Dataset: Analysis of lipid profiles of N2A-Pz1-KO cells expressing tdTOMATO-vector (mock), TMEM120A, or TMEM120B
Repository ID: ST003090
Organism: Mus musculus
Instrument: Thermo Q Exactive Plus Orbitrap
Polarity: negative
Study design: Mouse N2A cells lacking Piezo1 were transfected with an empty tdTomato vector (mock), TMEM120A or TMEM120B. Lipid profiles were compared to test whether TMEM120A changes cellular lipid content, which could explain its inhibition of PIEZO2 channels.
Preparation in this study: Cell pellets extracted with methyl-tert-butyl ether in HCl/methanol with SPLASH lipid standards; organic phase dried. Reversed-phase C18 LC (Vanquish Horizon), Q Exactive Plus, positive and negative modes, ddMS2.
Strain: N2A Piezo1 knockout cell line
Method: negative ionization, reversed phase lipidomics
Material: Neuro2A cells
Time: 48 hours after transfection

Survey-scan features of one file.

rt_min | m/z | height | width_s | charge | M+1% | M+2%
13.86 | 1576.1305 | 3.4e5 | 6 | 1 | 85 | -
13.86 | 848.5887 | 3.0e5 | 14 | - | - | -
13.86 | 473.3998 | 2.3e5 | 12 | - | - | -
13.86 | 704.5252 | 1.8e5 | 12 | - | - | -
13.86 | 755.5598 | 1.6e5 | 12 | - | - | -
13.86 | 699.2727 | 1.5e5 | 7 | - | - | -
13.86 | 327.1801 | 1.4e5 | 13 | - | - | -
13.86 | 835.6174 | 1.3e5 | 6 | - | - | -
13.87 | 266.1512 | 4.9e5 | 12 | - | - | -
13.87 | 312.1719 | 4.4e5 | 20 | - | - | -
13.87 | 919.6293 | 4.1e5 | 16 | - | - | -
13.87 | 1486.1226 | 3.1e5 | 11 | 1 | 83 | -
13.87 | 825.5464 | 3.1e5 | 12 | - | - | -
13.87 | 742.5051 | 2.9e5 | 7 | - | - | -
13.87 | 1369.8561 | 2.1e5 | 6 | - | - | -
13.87 | 599.5450 | 1.8e5 | 10 | - | - | -
13.87 | 866.6513 | 1.6e5 | 11 | - | - | -
13.89 | 860.6034 | 5.7e5 | 11 | 1 | 46 | -
13.89 | 856.6103 | 4.6e5 | 17 | - | - | -
13.89 | 663.6293 | 3.6e5 | 10 | - | - | -
13.89 | 872.5456 | 3.4e5 | 10 | - | - | -
13.89 | 729.5447 | 2.5e5 | 16 | - | - | -
13.89 | 817.6165 | 2.5e5 | 16 | - | - | -
13.89 | 830.6184 | 2.3e5 | 12 | - | - | -
13.89 | 730.5679 | 2.2e5 | 6 | - | - | -
13.89 | 1436.1103 | 1.9e5 | 3 | - | - | -
13.89 | 1656.2171 | 1.6e5 | 9 | - | - | -
13.89 | 775.5695 | 1.6e5 | 7 | - | - | -
13.89 | 715.5489 | 1.2e5 | 11 | - | - | -
13.90 | 227.2017 | 4.2e5 | 19 | - | - | -
13.90 | 835.5330 | 2.1e5 | 7 | - | - | -
13.90 | 1534.0821 | 1.5e5 | 4 | 1 | 127 | -
13.92 | 781.6082 | 4.8e5 | 12 | - | - | -
13.92 | 1462.1233 | 3.4e5 | 8 | 1 | 120 | -
13.92 | 1192.7867 | 1.7e5 | 13 | - | - | -
13.92 | 754.5557 | 1.6e5 | 9 | - | - | -
13.92 | 1615.2038 | 1.3e5 | 7 | - | - | -
13.92 | 906.6456 | 1.2e5 | 4 | - | - | -
13.92 | 256.2396 | 9.4e4 | 4 | - | - | -
13.93 | 831.6136 | 6.0e5 | 8 | - | - | -
13.93 | 781.5747 | 4.3e5 | 12 | - | - | -
13.93 | 1524.1952 | 4.2e5 | 9 | 1 | 85 | -
13.93 | 1536.1379 | 4.1e5 | 5 | 1 | 71 | -
13.93 | 610.5419 | 4.1e5 | 12 | 1 | 52 | -
13.93 | 598.5419 | 4.1e5 | 12 | - | - | -
13.93 | 529.4468 | 4.0e5 | 12 | - | - | -
13.93 | 738.5448 | 3.0e5 | 12 | 1 | 67 | -
13.93 | 918.3446 | 2.4e5 | 9 | - | - | -
13.93 | 211.0976 | 1.7e5 | 12 | - | - | -
13.93 | 467.2439 | 1.4e5 | 9 | - | - | -
13.93 | 509.4572 | 1.3e5 | 17 | - | - | -
13.93 | 573.4944 | 1.3e5 | 7 | - | - | -
13.93 | 702.5178 | 1.3e5 | 13 | - | - | -
13.93 | 213.1497 | 1.1e5 | 8 | - | - | -
13.94 | 834.6150 | 5.6e5 | 12 | - | - | -
13.94 | 1488.1371 | 5.6e5 | 9 | 1 | 78 | -
13.94 | 808.6266 | 3.8e5 | 8 | - | - | -
13.94 | 664.6327 | 2.5e5 | 9 | - | - | -
13.94 | 867.5971 | 2.1e5 | 8 | - | - | -
13.94 | 454.2961 | 2.0e5 | 7 | - | - | -
13.94 | 213.1860 | 1.9e5 | 9 | - | - | -
13.94 | 572.5006 | 1.7e5 | 7 | - | - | -
13.94 | 421.4049 | 1.7e5 | 7 | - | - | -
13.94 | 1395.8692 | 1.5e5 | 5 | 1 | 97 | -
13.94 | 1028.8659 | 1.1e5 | 6 | - | - | -
13.96 | 659.5466 | 4.8e5 | 17 | - | - | -
13.96 | 904.2890 | 3.6e5 | 12 | - | - | -
13.96 | 1142.5550 | 2.2e5 | 8 | - | - | -
13.96 | 857.6314 | 2.0e5 | 8 | - | - | -
13.96 | 499.3637 | 1.6e5 | 7 | - | - | -
13.97 | 780.5718 | 4.6e5 | 10 | - | - | -
13.97 | 878.6301 | 3.0e5 | 25 | 1 | 65 | -
13.97 | 1464.1329 | 2.4e5 | 7 | - | - | -
13.97 | 1191.7808 | 2.3e5 | 17 | - | - | -
13.97 | 714.5454 | 2.2e5 | 12 | - | - | -
13.97 | 1578.1437 | 1.8e5 | 11 | - | - | -
13.97 | 952.6296 | 1.7e5 | 12 | - | - | -
13.97 | 805.6565 | 1.7e5 | 8 | - | - | -
13.97 | 813.5492 | 1.6e5 | 7 | - | - | -
13.97 | 1505.1334 | 1.4e5 | 8 | - | - | -
13.97 | 201.1564 | 9.9e4 | 8 | - | - | -
13.98 | 912.6339 | 4.9e5 | 12 | - | - | -
13.98 | 1566.1998 | 4.9e5 | 14 | - | - | -
13.98 | 807.5892 | 4.9e5 | 13 | 1 | 60 | 20
13.98 | 571.4974 | 4.0e5 | 10 | - | - | -
13.98 | 1538.1498 | 3.8e5 | 9 | 1 | 86 | -
13.98 | 1616.2148 | 3.2e5 | 7 | 1 | 69 | -
13.98 | 598.5161 | 3.0e5 | 12 | - | - | -
13.98 | 1114.5243 | 2.9e5 | 9 | 1 | 55 | -
13.98 | 250.9760 | 2.2e5 | 20 | - | - | -
13.98 | 623.4893 | 2.2e5 | 12 | 1 | 62 | -
13.98 | 623.0147 | 2.1e5 | 12 | - | - | -
13.98 | 873.6358 | 2.0e5 | 9 | - | - | -
13.98 | 832.3249 | 1.9e5 | 9 | - | - | -
13.98 | 1449.1481 | 1.7e5 | 6 | - | - | -
13.98 | 796.5676 | 1.5e5 | 10 | - | - | -
13.98 | 875.5647 | 1.3e5 | 7 | - | - | -
13.98 | 460.3300 | 1.3e5 | 8 | - | - | -
14.00 | 559.4975 | 5.0e5 | 10 | 1 | 40 | 49
14.00 | 1576.2236 | 4.6e5 | 7 | 1 | 86 | 33
14.00 | 780.5556 | 3.4e5 | 12 | 1 | 55 | -
14.00 | 633.6191 | 3.1e5 | 6 | - | - | -
14.00 | 882.6257 | 2.6e5 | 13 | 1 | 52 | -
14.00 | 1226.6491 | 2.1e5 | 7 | - | - | -
14.00 | 645.5577 | 2.0e5 | 7 | - | - | -
14.00 | 467.4104 | 1.9e5 | 13 | - | - | -
14.00 | 229.5788 | 1.4e5 | 8 | - | - | -
14.00 | 621.4740 | 1.3e5 | 13 | - | - | -
14.00 | 288.9943 | 1.2e5 | 272 | - | - | -
14.01 | 586.5163 | 4.6e5 | 12 | 1 | 37 | -
14.01 | 902.6134 | 3.3e5 | 11 | 1 | 74 | -
14.01 | 689.5505 | 1.2e5 | 13 | - | - | -
14.01 | 756.5841 | 1.1e5 | 8 | - | - | -
14.01 | 783.5734 | 9.5e4 | 10 | - | - | -
14.03 | 814.6434 | 3.9e5 | 10 | 1 | 57 | -
14.03 | 429.3757 | 3.1e5 | 12 | - | - | -
14.03 | 527.4466 | 2.9e5 | 10 | 1 | 54 | -
14.03 | 1112.9600 | 1.9e5 | 7 | 1 | 82 | -
14.03 | 715.5657 | 1.1e5 | 19 | - | - | -
14.04 | 605.4784 | 4.8e5 | 12 | 1 | 38 | -
14.04 | 833.6388 | 4.4e5 | 12 | - | - | -
14.04 | 1608.2094 | 4.2e5 | 9 | 1 | 78 | 42
14.04 | 1555.1467 | 3.1e5 | 19 | - | - | -
14.04 | 1531.1501 | 2.4e5 | 12 | - | - | -
14.04 | 913.6370 | 2.3e5 | 14 | - | - | -
14.04 | 1448.1459 | 2.0e5 | 8 | - | - | -
14.04 | 472.3862 | 1.7e5 | 9 | - | - | -
14.04 | 1675.2280 | 9.8e4 | 6 | - | - | -
14.05 | 792.6147 | 6.0e5 | 19 | 1 | 42 | -
14.05 | 850.6047 | 4.5e5 | 16 | 1 | 33 | -
14.05 | 449.3612 | 4.4e5 | 8 | 1 | 28 | -
14.05 | 719.5443 | 4.1e5 | 10 | - | - | -
14.05 | 473.3825 | 3.5e5 | 10 | - | - | -
14.05 | 435.4207 | 3.4e5 | 17 | 1 | 43 | -
14.05 | 1567.2060 | 3.3e5 | 11 | 1 | 52 | -
14.05 | 1633.2125 | 3.2e5 | 12 | - | - | -
14.05 | 784.5495 | 2.9e5 | 12 | 1 | 41 | -
14.05 | 1154.9691 | 2.7e5 | 6 | 1 | 65 | -
14.05 | 555.3844 | 1.1e5 | 8 | - | - | -
14.05 | 1669.2781 | 9.7e4 | 10 | - | - | -
14.07 | 1618.2310 | 5.1e5 | 11 | 1 | 98 | -
14.07 | 892.6465 | 1.8e5 | 14 | 1 | 89 | -
14.07 | 1716.2346 | 1.3e5 | 8 | - | - | -
14.07 | 211.6590 | 1.3e5 | 11 | - | - | -
14.08 | 233.1547 | 2.3e5 | 39 | - | - | -
14.08 | 819.5765 | 2.2e5 | 17 | - | - | -
14.08 | 1580.1601 | 2.2e5 | 13 | 1 | 117 | -
14.08 | 1659.2382 | 1.4e5 | 9 | - | - | -
14.08 | 651.9121 | 1.3e5 | 39 | - | - | -
14.08 | 534.0001 | 1.3e5 | 8 | - | - | -
14.08 | 293.1757 | 1.3e5 | 7 | - | - | -
14.08 | 609.9019 | 1.1e5 | 12 | - | - | -
14.08 | 403.3347 | 9.9e4 | 5 | - | - | -
14.08 | 847.4107 | 9.9e4 | 11 | - | - | -
14.10 | 660.5499 | 1.7e5 | 17 | - | - | -
14.11 | 920.6412 | 3.8e5 | 15 | - | - | -
14.11 | 772.5716 | 3.5e5 | 7 | - | - | -
14.11 | 1556.1593 | 3.2e5 | 12 | 1 | 108 | -
14.11 | 555.5360 | 2.6e5 | 12 | - | - | -
14.11 | 824.5768 | 2.2e5 | 16 | - | - | -
14.11 | 846.6615 | 2.0e5 | 12 | - | - | -
14.11 | 815.5652 | 1.5e5 | 13 | - | - | -
14.11 | 602.5095 | 1.4e5 | 12 | - | - | -
14.11 | 773.5920 | 1.4e5 | 13 | - | - | -
14.11 | 1717.2388 | 1.3e5 | 9 | - | - | -
14.11 | 759.5025 | 1.3e5 | 9 | - | - | -
14.11 | 211.0975 | 9.4e4 | 9 | - | - | -
14.11 | 720.5465 | 8.3e4 | 10 | - | - | -
14.12 | 1490.1549 | 4.6e5 | 10 | 1 | 87 | -
14.12 | 389.2888 | 7.0e4 | 7 | - | - | -
14.14 | 909.6446 | 5.8e5 | 16 | 1 | 32 | -
14.14 | 1516.1684 | 4.4e5 | 12 | 1 | 82 | -
14.14 | 846.5925 | 2.9e5 | 11 | 1 | 43 | -
14.14 | 473.2825 | 2.6e5 | 11 | - | - | -
14.14 | 850.5627 | 2.6e5 | 12 | - | - | -
14.14 | 1540.1679 | 2.6e5 | 12 | 1 | 90 | 72
14.14 | 880.6464 | 2.5e5 | 16 | 1 | 76 | -
14.14 | 651.9487 | 1.9e5 | 54 | - | - | -
14.14 | 628.5358 | 1.8e5 | 11 | - | - | -
14.14 | 740.5611 | 1.6e5 | 14 | 1 | 69 | -
14.14 | 834.5652 | 1.6e5 | 12 | - | - | -
14.14 | 840.6616 | 1.4e5 | 11 | - | - | -
14.14 | 1475.1645 | 9.5e4 | 6 | - | - | -
14.15 | 823.5841 | 4.6e5 | 16 | - | - | -
14.15 | 600.5126 | 4.6e5 | 12 | 1 | 46 | -
14.15 | 1558.1752 | 4.2e5 | 11 | 1 | 74 | 39
14.15 | 818.5734 | 3.6e5 | 18 | - | - | -
14.15 | 884.6415 | 2.1e5 | 13 | 1 | 48 | -
14.15 | 921.6447 | 2.1e5 | 12 | - | - | -
14.15 | 847.6718 | 1.8e5 | 8 | - | - | -
14.15 | 832.6646 | 1.5e5 | 7 | - | - | -
14.15 | 1491.1184 | 1.3e5 | 4 | - | - | -
14.16 | 954.6460 | 5.7e5 | 15 | 1 | 56 | -
14.16 | 579.3938 | 2.7e5 | 27 | 1 | 35 | -
14.16 | 1582.1740 | 2.1e5 | 12 | 1 | 108 | 55
14.16 | 849.3179 | 1.9e5 | 7 | - | - | -
14.16 | 810.5647 | 1.8e5 | 12 | 1 | 82 | -
14.16 | 419.3893 | 1.7e5 | 13 | - | - | -
14.16 | 426.8768 | 1.6e5 | 396 | - | - | -
14.16 | 486.8978 | 1.3e5 | 276 | - | - | -
